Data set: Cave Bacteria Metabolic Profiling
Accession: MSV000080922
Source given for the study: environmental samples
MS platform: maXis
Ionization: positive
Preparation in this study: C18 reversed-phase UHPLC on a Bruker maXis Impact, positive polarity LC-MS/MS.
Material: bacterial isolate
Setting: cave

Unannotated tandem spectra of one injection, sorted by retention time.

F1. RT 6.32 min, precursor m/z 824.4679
m/z Relative
168.0667 8
213.0547 9
213.0852 9
230.1159 11
365.1458 10
397.1531 12
398.1592 8
583.3548 9
636.3356 8
664.3432 8
770.4178 10
806.4488 13
822.4741 13
824.4694 100

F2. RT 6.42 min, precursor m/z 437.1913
m/z Relative
116.0693 12
157.0440 9
195.1486 8
226.1378 9
238.0787 13
253.0935 9
256.0588 11
280.1441 15
293.7975 8
303.1176 12
320.9704 9
347.1600 9
362.9576 8
437.1899 100

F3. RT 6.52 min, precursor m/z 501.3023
m/z Relative
114.0883 3
117.0930 4
157.0987 3
185.0424 8
217.0276 3
229.1156 3
269.1255 4
283.2833 3
299.1638 3
328.1031 5
395.1761 3
412.6892 3
485.3026 4
501.3000 100

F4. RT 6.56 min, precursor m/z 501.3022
m/z Relative
87.0996 8
104.9947 11
123.0806 8
167.0527 8
216.8754 8
242.9264 9
251.1491 8
310.2179 7
346.6970 8
371.2177 7
409.1193 10
414.1928 8
481.2345 8
501.3009 100

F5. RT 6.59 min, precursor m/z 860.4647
m/z Relative
203.0800 1
249.1167 1
303.0997 1
332.1627 1
334.2091 1
364.2078 3
401.1247 1
501.2380 1
503.2644 1
519.2421 2
706.7065 1
718.3542 1
858.4749 6
860.4653 100

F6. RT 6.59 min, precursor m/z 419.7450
m/z Relative
84.0790 53
102.0908 47
109.1002 34
161.1286 75
166.0833 37
183.0331 34
199.0534 40
201.1211 100
253.0675 32
254.0723 46
281.0576 43
326.3044 46
364.1367 34
366.1453 55

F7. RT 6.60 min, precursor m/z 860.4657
m/z Relative
223.1064 1
244.1331 1
305.0550 2
332.2015 2
337.1971 2
364.2080 2
365.2123 1
379.0700 1
390.1252 1
435.1147 1
519.2487 2
520.2542 2
858.4736 6
860.4650 100

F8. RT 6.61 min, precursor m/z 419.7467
m/z Relative
84.0821 53
102.0915 51
161.1261 74
199.0539 34
201.1224 100
212.0341 62
240.0289 34
255.0523 44
255.0787 44
269.0543 40
283.0711 38
298.0853 35
364.1295 49
379.1451 40

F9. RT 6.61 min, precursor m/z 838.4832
m/z Relative
102.0581 4
197.0339 7
257.0585 5
299.0804 5
352.1193 4
414.1480 4
578.2531 5
596.3569 6
678.3594 8
696.3924 4
820.4703 7
821.4779 4
836.4900 4
838.4825 100

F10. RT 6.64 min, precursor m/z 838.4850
m/z Relative
257.0585 8
326.2136 6
367.1427 7
397.1512 7
414.1549 8
455.1344 6
481.3001 7
678.3640 9
749.8181 6
792.4739 7
820.4825 12
821.4797 9
836.4796 10
838.4832 100

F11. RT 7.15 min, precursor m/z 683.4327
m/z Relative
133.0668 7
161.0196 6
177.1171 10
185.0773 9
230.1141 7
232.1012 7
233.1124 7
338.1966 6
385.1217 7
385.1673 7
405.1700 8
445.0992 7
457.1596 7
683.4312 100

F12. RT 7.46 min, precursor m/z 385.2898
m/z Relative
86.9885 8
109.1017 7
113.9654 6
157.0665 6
244.1954 9
253.0240 7
289.1653 7
295.2133 7
327.2306 9
328.2298 11
370.2155 7
383.1233 7
383.4385 7
385.2897 100
